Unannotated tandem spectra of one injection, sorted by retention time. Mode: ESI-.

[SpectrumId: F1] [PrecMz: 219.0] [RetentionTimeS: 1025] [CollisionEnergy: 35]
|m/z (Th)|Abundance|
|-----|-----|
|172.4|9999|
|198.4|3681|
|156.3|2090|
|158.2|1528|
|154.3|1310|
|171.3|676|
|134.3|541|
|178.4|468|
|199.1|416|

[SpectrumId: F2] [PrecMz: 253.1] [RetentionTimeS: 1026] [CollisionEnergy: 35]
|m/z (Th)|Abundance|
|-----|-----|
|204.3|9999|
|232.4|8783|
|144.3|8030|
|188.3|5452|
|104.4|5149|
|234.1|4696|
|148.2|4392|
|169.0|4392|
|168.2|4243|
|121.0|2574|
|192.3|2574|
|128.2|2424|
|140.1|2424|
|208.4|2424|

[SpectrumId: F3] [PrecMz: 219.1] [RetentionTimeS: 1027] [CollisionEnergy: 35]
|m/z (Th)|Abundance|
|-----|-----|
|172.4|9999|
|198.3|3008|
|156.4|2827|
|154.3|2030|
|158.3|1208|
|171.6|1080|
|178.4|976|
|199.0|771|
|134.5|565|
|142.2|411|

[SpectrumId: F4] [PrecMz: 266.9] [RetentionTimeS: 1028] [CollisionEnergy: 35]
|m/z (Th)|Abundance|
|-----|-----|
|178.2|9999|
|198.1|5000|
|220.4|5000|
|206.5|4720|
|182.4|4445|
|183.2|4445|
|116.3|2777|
|138.6|2777|
|162.4|2777|
|118.2|1389|
|114.2|833|
|205.0|833|
|160.5|556|

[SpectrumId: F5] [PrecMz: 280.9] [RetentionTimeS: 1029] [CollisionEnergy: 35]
|m/z (Th)|Abundance|
|-----|-----|
|234.3|9999|
|238.3|3676|
|240.5|2500|
|260.2|1947|
|214.1|841|
|262.4|721|

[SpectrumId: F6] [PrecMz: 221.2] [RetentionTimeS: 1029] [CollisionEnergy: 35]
|m/z (Th)|Abundance|
|-----|-----|
|148.3|9999|
|200.4|4052|
|158.3|1228|
|192.7|1105|
|160.3|884|
|174.3|762|
|178.2|688|
|202.5|467|

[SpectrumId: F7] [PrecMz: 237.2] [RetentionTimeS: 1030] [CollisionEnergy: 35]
|m/z (Th)|Abundance|
|-----|-----|
|216.2|9999|
|218.3|2435|
|237.3|1715|

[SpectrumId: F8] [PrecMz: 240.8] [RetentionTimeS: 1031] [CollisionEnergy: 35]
|m/z (Th)|Abundance|
|-----|-----|
|220.3|9999|
|196.2|744|

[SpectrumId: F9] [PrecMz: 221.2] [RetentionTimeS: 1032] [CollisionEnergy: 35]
|m/z (Th)|Abundance|
|-----|-----|
|148.3|9999|
|200.3|1880|
|156.3|1682|
|136.3|1257|
|158.3|915|
|154.4|882|
|174.2|801|
|180.3|490|
|176.2|457|
|178.2|457|
|176.6|425|

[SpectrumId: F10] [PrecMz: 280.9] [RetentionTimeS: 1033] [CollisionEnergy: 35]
|m/z (Th)|Abundance|
|-----|-----|
|234.3|9999|
|238.4|2593|
|260.3|672|
|176.3|595|
|240.3|536|
|196.3|451|
|214.3|434|

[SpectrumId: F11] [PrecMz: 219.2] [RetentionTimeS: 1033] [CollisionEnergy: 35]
|m/z (Th)|Abundance|
|-----|-----|
|172.4|9999|
|156.4|4104|
|154.3|3767|
|158.4|2414|
|198.3|1883|
|155.3|1063|
|120.0|1014|
|171.3|965|
|200.4|628|

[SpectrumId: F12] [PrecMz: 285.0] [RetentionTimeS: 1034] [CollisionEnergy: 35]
|m/z (Th)|Abundance|
|-----|-----|
|238.1|9999|
|264.3|6855|
|266.1|3081|
|160.9|2264|
|218.3|1887|
|238.6|1698|
|200.3|1636|
|244.5|1195|
|202.2|566|
|178.4|503|
|216.1|503|

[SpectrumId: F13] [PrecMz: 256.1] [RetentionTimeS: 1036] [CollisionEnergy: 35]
|m/z (Th)|Abundance|
|-----|-----|
|237.4|9999|
|157.2|3110|
|155.3|2907|
|238.3|2063|
|235.3|1546|
|217.2|1157|
|219.2|813|
|211.3|734|
|109.4|641|
|140.4|609|
|215.2|594|
|191.5|469|
|195.3|453|

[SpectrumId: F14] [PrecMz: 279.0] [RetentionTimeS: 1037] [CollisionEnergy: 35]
|m/z (Th)|Abundance|
|-----|-----|
|232.2|9999|
|236.3|2471|
|214.6|2359|
|194.4|1686|
|132.3|1574|
|238.2|1498|
|164.4|1311|
|234.6|1199|
|260.3|1199|
|216.7|1123|
|258.5|1087|
|210.4|1049|
|134.2|974|
|130.1|899|

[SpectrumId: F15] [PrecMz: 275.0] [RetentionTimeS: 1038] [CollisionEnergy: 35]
|m/z (Th)|Abundance|
|-----|-----|
|232.3|9999|
|230.3|8589|
|210.5|7395|
|254.3|7395|
|132.2|6631|
|170.5|6089|
|254.7|5108|
|162.4|5000|
|176.2|4349|
|120.2|4238|
|214.5|4238|
|191.2|3698|
|190.2|3587|
|275.1|3481|

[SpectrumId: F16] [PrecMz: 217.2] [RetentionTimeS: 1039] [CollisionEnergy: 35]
|m/z (Th)|Abundance|
|-----|-----|
|156.3|9999|
|196.2|9233|
|171.5|8467|
|217.3|7120|
|154.7|5770|
|152.4|5576|
|112.2|3848|
|176.4|3848|
|170.1|3076|
|189.4|3076|
|122.4|2885|
|132.2|2885|
|148.3|2117|
|188.7|1924|

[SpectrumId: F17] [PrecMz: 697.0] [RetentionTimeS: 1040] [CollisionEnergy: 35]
|m/z (Th)|Abundance|
|-----|-----|
|696.7|9999|
|532.5|5180|
|514.4|3928|
|302.6|3481|
|364.5|3481|
|404.4|3481|
|408.1|3303|
|512.5|3215|
|678.7|2678|
|314.7|2590|
|396.5|2411|
|480.6|2411|
|492.5|2411|
|358.3|2232|

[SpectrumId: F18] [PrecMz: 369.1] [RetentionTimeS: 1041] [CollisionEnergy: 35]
|m/z (Th)|Abundance|
|-----|-----|
|328.4|9999|
|348.4|8896|
|308.4|8127|
|264.3|7542|
|244.4|6057|
|350.3|5222|
|304.4|4382|
|130.3|3415|
|224.1|2965|
|300.3|2642|
|188.7|2578|
|220.3|2578|
|216.5|2448|
|288.6|2257|

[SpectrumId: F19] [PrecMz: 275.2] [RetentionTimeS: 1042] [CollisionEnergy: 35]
|m/z (Th)|Abundance|
|-----|-----|
|254.3|9999|
|170.5|7496|
|232.3|7127|
|214.4|6324|
|234.3|4503|
|226.4|3795|
|190.5|3456|
|230.3|3085|
|206.5|2992|
|162.1|2899|
|256.2|2500|
|210.3|2407|
|160.4|2221|
|275.3|2221|

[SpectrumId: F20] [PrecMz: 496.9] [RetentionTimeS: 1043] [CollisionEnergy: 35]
|m/z (Th)|Abundance|
|-----|-----|
|376.5|9999|
|352.4|7583|
|312.5|6549|
|348.5|6090|
|410.2|5746|
|476.4|5746|
|392.5|5515|
|456.3|4943|
|332.4|4253|
|372.4|3333|
|412.4|3333|
|302.5|3102|
|478.4|2873|
|370.5|2757|

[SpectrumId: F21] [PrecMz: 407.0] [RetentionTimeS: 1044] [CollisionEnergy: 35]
|m/z (Th)|Abundance|
|-----|-----|
|310.3|9999|
|292.3|9040|
|274.3|6143|
|366.4|3751|
|388.4|3321|
|216.4|2035|
|320.6|1965|
|326.4|1965|
|346.4|1965|
|322.3|1428|
|302.5|1393|
|386.4|1357|
|342.4|1071|
|352.3|1036|

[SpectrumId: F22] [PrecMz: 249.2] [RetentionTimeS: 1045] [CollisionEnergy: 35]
|m/z (Th)|Abundance|
|-----|-----|
|164.4|9999|
|228.6|7579|
|156.5|6934|
|208.3|6130|
|180.5|4030|
|140.0|2902|
|116.3|1774|
|228.0|1774|
|202.4|1613|
|152.9|1451|
|220.2|645|

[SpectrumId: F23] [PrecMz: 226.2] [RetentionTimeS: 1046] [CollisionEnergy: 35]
|m/z (Th)|Abundance|
|-----|-----|
|226.5|9999|
|137.4|3581|
|140.3|2090|
|181.6|1045|
|206.5|895|
|161.1|597|
|162.0|597|
|116.2|448|
|153.4|298|

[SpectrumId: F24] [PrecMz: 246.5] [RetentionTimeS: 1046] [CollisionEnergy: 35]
|m/z (Th)|Abundance|
|-----|-----|
|199.5|9999|
|246.4|9086|
|226.5|2085|
|206.5|1914|
|182.3|1515|
|176.5|1372|
|178.9|1315|
|198.4|1285|
|162.4|1000|
|228.2|1000|
|118.3|686|
|146.2|686|
|155.2|486|
|112.1|457|

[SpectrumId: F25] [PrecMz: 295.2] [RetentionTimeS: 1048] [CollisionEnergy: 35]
|m/z (Th)|Abundance|
|-----|-----|
|274.5|9999|
|230.4|8291|
|276.2|6582|
|254.2|6317|
|266.3|6185|
|214.5|4741|
|210.4|3950|
|190.5|3423|
|234.4|3291|
|246.6|3159|
|142.3|2895|
|170.6|2763|
|250.4|2632|
|206.0|2371|

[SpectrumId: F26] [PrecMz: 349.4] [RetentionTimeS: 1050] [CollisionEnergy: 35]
|m/z (Th)|Abundance|
|-----|-----|
|328.4|9999|
|134.1|9625|
|112.4|8152|
|177.0|7778|
|309.4|7778|
|349.3|7778|
|329.4|7034|
|186.5|6664|
|308.2|4442|
|144.6|3702|
|305.5|3702|
|268.4|2963|
|172.6|2221|
|242.3|2221|

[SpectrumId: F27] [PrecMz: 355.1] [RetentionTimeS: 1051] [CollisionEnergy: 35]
|m/z (Th)|Abundance|
|-----|-----|
|334.5|9999|
|314.4|7370|
|230.4|5689|
|210.3|3708|
|270.3|3318|
|306.5|3276|
|250.5|3103|
|336.5|2585|
|316.8|2370|
|186.5|2069|
|204.4|1854|
|274.7|1811|
|294.5|1422|
|224.5|1207|

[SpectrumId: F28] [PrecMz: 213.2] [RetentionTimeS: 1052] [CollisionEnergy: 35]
|m/z (Th)|Abundance|
|-----|-----|
|197.4|9999|
|192.4|5345|
|168.3|3186|
|213.5|1538|
|145.6|1319|
|152.5|1172|
|144.2|916|
|172.3|806|
|140.5|659|
|138.5|586|
|100.1|403|

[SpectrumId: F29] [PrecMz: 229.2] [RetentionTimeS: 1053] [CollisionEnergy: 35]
|m/z (Th)|Abundance|
|-----|-----|
|208.4|9999|
|188.6|9283|
|166.5|6311|
|180.5|4880|
|210.4|3451|
|140.3|2619|
|112.3|2380|
|164.4|2143|
|142.5|1905|
|184.8|1905|
|168.2|1785|
|182.4|1548|
|122.3|1190|
|144.3|1190|

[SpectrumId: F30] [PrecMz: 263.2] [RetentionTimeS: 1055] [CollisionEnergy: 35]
|m/z (Th)|Abundance|
|-----|-----|
|242.3|9999|
|222.4|5147|
|178.4|1846|
|194.4|1538|
|198.4|1453|
|158.3|1231|
|174.2|1214|
|182.3|1162|
|206.3|1146|
|218.4|1111|
|156.4|1009|
|234.4|1009|
|202.3|957|
|130.4|752|

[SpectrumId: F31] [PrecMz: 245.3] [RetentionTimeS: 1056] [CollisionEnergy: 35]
|m/z (Th)|Abundance|
|-----|-----|
|180.4|9999|
|224.3|7078|
|204.4|6602|
|216.3|2118|
|134.3|1560|
|178.5|1532|
|156.4|1421|
|184.3|1198|
|176.8|1087|
|152.3|1003|
|198.3|1003|
|200.5|975|
|166.3|864|
|132.2|780|

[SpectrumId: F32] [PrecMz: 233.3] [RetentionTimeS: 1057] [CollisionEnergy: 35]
|m/z (Th)|Abundance|
|-----|-----|
|214.3|9999|
|233.3|5098|
|186.5|4038|
|215.0|3908|
|166.5|2318|
|212.5|2185|
|144.5|1590|
|116.4|795|
|204.1|728|
|196.4|662|
|192.3|596|

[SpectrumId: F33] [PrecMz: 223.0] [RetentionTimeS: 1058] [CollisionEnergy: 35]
|m/z (Th)|Abundance|
|-----|-----|
|202.3|9999|
|158.3|9493|
|182.4|7183|
|155.9|6414|
|178.6|4107|
|164.5|3591|
|154.2|3164|
|122.6|2565|
|134.2|2565|
|116.4|2224|
|174.4|1966|
|150.3|1283|
|138.4|1197|
|120.0|1027|

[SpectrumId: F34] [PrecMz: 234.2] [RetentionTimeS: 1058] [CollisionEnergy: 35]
|m/z (Th)|Abundance|
|-----|-----|
|134.1|9999|
|234.0|9106|
|136.2|5073|
|215.4|2339|
|216.2|1094|
|132.1|771|
|213.7|497|

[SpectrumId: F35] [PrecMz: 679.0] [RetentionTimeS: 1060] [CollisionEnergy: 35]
|m/z (Th)|Abundance|
|-----|-----|
|454.5|9999|
|638.6|7662|
|534.6|6529|
|474.5|6451|
|386.5|6048|
|448.3|5240|
|414.5|5159|
|514.5|5081|
|494.5|4837|
|430.2|3870|
|578.6|3870|
|338.5|3707|
|404.4|3707|
|658.6|3707|

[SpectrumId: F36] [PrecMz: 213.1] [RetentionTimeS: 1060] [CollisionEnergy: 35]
|m/z (Th)|Abundance|
|-----|-----|
|197.3|9999|
|192.3|7503|
|198.1|3855|
|168.3|3544|
|172.4|3021|
|176.5|2919|
|144.3|2500|
|100.3|2188|
|118.0|1250|
|164.8|834|
|193.4|834|
|108.3|625|
|118.6|625|
|164.2|521|

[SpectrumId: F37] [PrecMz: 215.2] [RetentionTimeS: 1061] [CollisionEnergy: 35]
|m/z (Th)|Abundance|
|-----|-----|
|156.4|9999|
|215.4|3564|
|157.3|2328|
|155.5|2079|
|155.0|1881|
|116.3|1584|
|154.3|1188|
|158.8|940|
|194.2|643|

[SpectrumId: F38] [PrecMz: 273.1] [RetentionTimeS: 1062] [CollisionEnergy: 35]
|m/z (Th)|Abundance|
|-----|-----|
|232.3|9999|
|204.6|9248|
|170.3|8129|
|228.3|6539|
|212.3|4393|
|208.4|2989|
|252.3|2989|
|138.4|2522|
|142.4|2335|
|166.3|2242|
|168.3|2242|
|180.4|1868|
|188.4|1681|
|186.4|1494|

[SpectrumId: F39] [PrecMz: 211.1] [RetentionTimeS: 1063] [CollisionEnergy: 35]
|m/z (Th)|Abundance|
|-----|-----|
|166.3|9999|
|172.4|8534|
|190.3|7250|
|155.3|4953|
|138.5|4405|
|170.4|4311|
|146.3|3948|
|174.6|3029|
|116.4|2476|
|182.4|2385|
|136.3|2293|
|171.5|2202|
|142.4|1835|
|164.3|1651|

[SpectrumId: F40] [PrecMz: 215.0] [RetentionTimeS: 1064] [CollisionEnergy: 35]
|m/z (Th)|Abundance|
|-----|-----|
|156.5|9999|
|155.5|1015|
|154.2|629|

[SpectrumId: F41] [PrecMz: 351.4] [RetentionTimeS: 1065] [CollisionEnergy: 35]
|m/z (Th)|Abundance|
|-----|-----|
|330.4|9999|
|310.5|6163|
|246.2|5859|
|216.4|4949|
|226.4|4949|
|270.3|4140|
|198.2|4039|
|332.7|4039|
|136.3|3735|
|272.3|3535|
|248.6|3031|
|135.4|2930|
|112.3|2828|
|351.5|2828|

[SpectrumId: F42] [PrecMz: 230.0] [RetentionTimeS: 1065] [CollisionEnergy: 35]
|m/z (Th)|Abundance|
|-----|-----|
|185.3|9999|
|155.2|7236|
|184.3|3942|
|127.3|2001|
|209.6|1529|
|139.8|1235|
|141.4|1059|
|145.6|705|
|156.3|705|
|183.4|471|
|132.2|412|

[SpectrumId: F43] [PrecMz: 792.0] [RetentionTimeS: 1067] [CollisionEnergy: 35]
|m/z (Th)|Abundance|
|-----|-----|
|339.5|9999|
|791.6|9999|
|483.6|6943|
|588.0|6943|
|414.6|6386|
|511.3|5000|
|691.6|4721|
|621.4|4443|
|677.2|4167|
|493.6|3889|
|501.4|3889|
|386.5|3332|
|429.6|3332|
|477.6|3332|

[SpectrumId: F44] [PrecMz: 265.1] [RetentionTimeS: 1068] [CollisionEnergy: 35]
|m/z (Th)|Abundance|
|-----|-----|
|244.3|9999|
|216.3|6493|
|204.5|4155|
|224.6|3506|
|110.4|3184|
|112.4|2792|
|220.2|2337|
|136.3|1558|
|180.2|1558|
|116.2|1493|
|218.6|1429|
|122.3|1365|
|109.5|1300|
|160.3|1234|

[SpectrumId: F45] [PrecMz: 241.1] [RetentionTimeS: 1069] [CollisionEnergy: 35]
|m/z (Th)|Abundance|
|-----|-----|
|220.4|9999|
|132.4|8860|
|196.3|6092|
|154.3|5645|
|116.4|4389|
|156.4|3566|
|130.4|3498|
|150.2|3168|
|158.4|2641|
|176.3|2425|
|222.3|2360|
|192.3|2079|
|136.3|1584|
|178.5|1452|

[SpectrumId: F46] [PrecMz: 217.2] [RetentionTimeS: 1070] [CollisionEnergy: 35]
|m/z (Th)|Abundance|
|-----|-----|
|156.4|9999|
|196.4|7517|
|152.4|5246|
|176.2|4183|
|112.6|3759|
|128.3|3759|
|188.4|3545|
|170.4|3263|
|148.3|3050|
|132.2|2906|
|198.4|2695|
|131.8|2554|
|199.0|1914|
|118.2|1843|

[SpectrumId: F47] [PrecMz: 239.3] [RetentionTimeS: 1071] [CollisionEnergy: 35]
|m/z (Th)|Abundance|
|-----|-----|
|178.3|9999|
|218.4|9999|
|154.2|8504|
|198.3|3296|
|222.7|3085|
|239.2|2871|
|174.2|2764|
|130.1|2658|
|134.2|2340|
|194.8|2340|
|170.3|1595|
|220.3|1170|
|126.2|1063|
|149.1|1063|

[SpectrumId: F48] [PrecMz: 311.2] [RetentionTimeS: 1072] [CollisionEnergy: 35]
|m/z (Th)|Abundance|
|-----|-----|
|292.2|9999|
|274.3|9323|
|250.5|4127|
|275.2|2815|
|290.3|2525|
|270.2|2282|
|178.3|1699|
|137.2|1358|
|162.4|1311|
|226.4|1311|
|206.4|1116|
|126.1|1019|
|311.5|971|
|238.4|922|

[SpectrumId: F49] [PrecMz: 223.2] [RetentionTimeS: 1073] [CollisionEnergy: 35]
|m/z (Th)|Abundance|
|-----|-----|
|182.3|9999|
|202.4|9876|
|158.3|6262|
|150.5|3432|
|178.5|2589|
|154.4|1867|
|116.3|1807|
|155.5|1747|
|130.3|1445|
|179.3|1385|
|223.6|1385|
|194.3|1084|
|115.9|963|
|120.2|723|

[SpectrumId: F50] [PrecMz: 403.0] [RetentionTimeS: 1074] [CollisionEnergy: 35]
|m/z (Th)|Abundance|
|-----|-----|
|298.3|9999|
|362.5|8109|
|342.5|6733|
|382.5|6632|
|322.4|4846|
|278.3|3724|
|238.3|3367|
|258.3|2958|
|314.4|2908|
|302.3|2602|
|334.5|2296|
|338.5|2245|
|318.4|2143|
|364.5|2041|

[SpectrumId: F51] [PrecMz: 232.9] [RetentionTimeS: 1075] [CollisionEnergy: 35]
|m/z (Th)|Abundance|
|-----|-----|
|214.2|9999|
|134.2|5885|
|132.1|3805|
|215.3|2081|
|188.4|812|
|130.0|507|
|172.4|457|
|212.1|406|

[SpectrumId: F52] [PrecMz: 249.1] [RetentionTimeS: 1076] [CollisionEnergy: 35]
|m/z (Th)|Abundance|
|-----|-----|
|228.3|9999|
|136.3|4020|
|160.1|3432|
|164.4|1766|
|188.2|1373|
|116.2|687|
|144.5|687|
|158.2|687|
|125.1|588|

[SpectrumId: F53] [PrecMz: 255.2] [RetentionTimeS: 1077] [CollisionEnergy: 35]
|m/z (Th)|Abundance|
|-----|-----|
|170.4|9999|
|152.3|5672|
|155.4|5052|
|210.5|3608|
|150.1|3197|
|142.3|2886|
|214.3|2886|
|157.3|2268|
|144.6|2163|
|190.4|2163|
|158.2|1546|
|130.3|1443|
|194.5|1238|
|234.2|1134|

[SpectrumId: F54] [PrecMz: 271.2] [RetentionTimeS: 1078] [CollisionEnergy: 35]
|m/z (Th)|Abundance|
|-----|-----|
|166.2|9999|
|187.1|6533|
|250.5|5739|
|230.4|5642|
|210.6|4849|
|118.0|4552|
|186.1|4155|
|142.4|3563|
|164.4|3563|
|206.2|3464|
|162.2|3266|
|188.5|3266|
|182.2|3167|
|222.5|2870|

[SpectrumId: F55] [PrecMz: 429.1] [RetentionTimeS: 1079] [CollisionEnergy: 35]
|m/z (Th)|Abundance|
|-----|-----|
|408.5|9999|
|388.4|6142|
|368.4|5905|
|300.5|5118|
|360.4|4724|
|298.3|4331|
|304.4|4017|
|324.5|3857|
|340.4|3543|
|348.5|3543|
|196.3|3306|
|242.8|3071|
|344.3|2913|
|410.3|2441|

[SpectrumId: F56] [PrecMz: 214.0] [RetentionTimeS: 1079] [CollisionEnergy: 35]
|m/z (Th)|Abundance|
|-----|-----|
|155.4|9999|
|156.3|1164|
|157.3|561|

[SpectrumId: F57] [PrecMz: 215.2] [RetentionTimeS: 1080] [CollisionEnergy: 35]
|m/z (Th)|Abundance|
|-----|-----|
|156.3|9999|
|155.4|4573|
|157.4|4170|
|154.3|1266|
|194.8|1179|
|196.3|949|
|198.2|403|

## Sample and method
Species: Mus musculus
Acquired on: ABI Sciex 5500 QTrap
Material: embryonic eye lens
Genotype: wild type
Method: EMS with IDA, negative mode, C18
Time: embryonic day 18.5
This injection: chromatography: Reversed phase; Thermo Accucore C18 (100 x 4.6mm, 2um); sample source: Eye lens tissue
Data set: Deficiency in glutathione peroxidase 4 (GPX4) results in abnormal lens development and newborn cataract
